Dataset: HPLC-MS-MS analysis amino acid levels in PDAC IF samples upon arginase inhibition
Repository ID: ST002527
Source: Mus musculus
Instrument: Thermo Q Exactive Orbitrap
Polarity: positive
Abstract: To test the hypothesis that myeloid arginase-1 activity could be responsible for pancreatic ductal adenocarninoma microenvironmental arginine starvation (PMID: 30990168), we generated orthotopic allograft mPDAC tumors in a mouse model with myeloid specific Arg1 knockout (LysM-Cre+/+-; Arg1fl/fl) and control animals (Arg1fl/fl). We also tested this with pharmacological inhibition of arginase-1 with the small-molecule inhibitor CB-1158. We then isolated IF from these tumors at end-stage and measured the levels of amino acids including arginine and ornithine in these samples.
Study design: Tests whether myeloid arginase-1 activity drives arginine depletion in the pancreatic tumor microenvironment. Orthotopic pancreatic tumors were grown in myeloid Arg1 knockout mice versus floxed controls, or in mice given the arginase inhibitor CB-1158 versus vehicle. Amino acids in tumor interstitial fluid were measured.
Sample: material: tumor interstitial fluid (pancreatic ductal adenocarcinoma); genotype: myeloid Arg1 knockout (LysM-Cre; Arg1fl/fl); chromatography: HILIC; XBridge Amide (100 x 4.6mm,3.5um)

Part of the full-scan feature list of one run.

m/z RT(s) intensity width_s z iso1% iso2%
179.1282 724 4.7e4 26 - - -
122.1124 724 2.8e4 12 - - -
166.0512 724 2.7e4 75 - - -
154.1234 725 5.8e5 31 - - -
184.1297 725 3.4e5 30 - - -
176.1159 725 3.3e5 30 - - -
140.1271 725 1.5e5 7 - - -
286.2129 725 1.4e5 24 - - -
189.1495 725 8.5e4 13 - - -
215.0726 725 4.2e4 24 - - -
158.9960 725 3.7e4 49 - - -
70.0651 726 3.3e5 9 - - -
158.0924 726 1.1e5 31 - - -
136.1000 726 1.0e5 30 - - -
169.0944 726 7.4e4 28 - - -
330.1772 726 7.2e4 22 - - -
155.1214 726 4.4e4 12 - - -
77.0709 726 3.3e4 79 - - -
314.2187 726 2.8e4 21 - - -
84.0807 728 4.6e5 13 - - -
154.1297 728 1.2e5 28 - - -
359.2380 728 9.6e4 25 - - -
235.0564 728 6.1e4 37 - - -
215.0644 728 5.9e4 27 - - -
190.1562 728 5.6e4 22 - - -
156.1131 728 3.3e4 15 - - -
191.0764 729 1.3e5 33 - - -
137.1163 729 9.7e4 27 - - -
140.1240 729 6.9e4 18 - - -
189.1679 729 6.0e4 6 - - -
349.2296 729 5.3e4 24 - - -
175.0920 729 5.2e4 25 - - -
140.0640 729 4.3e4 21 - - -
253.0947 729 4.3e4 25 - - -
143.0296 729 3.3e4 22 - - -
352.1585 729 3.0e4 12 - - -
338.1917 729 3.0e4 16 - - -
70.0651 731 3.2e5 6 - - -
147.1186 731 1.5e5 28 - - -
175.1306 731 6.1e4 25 - - -
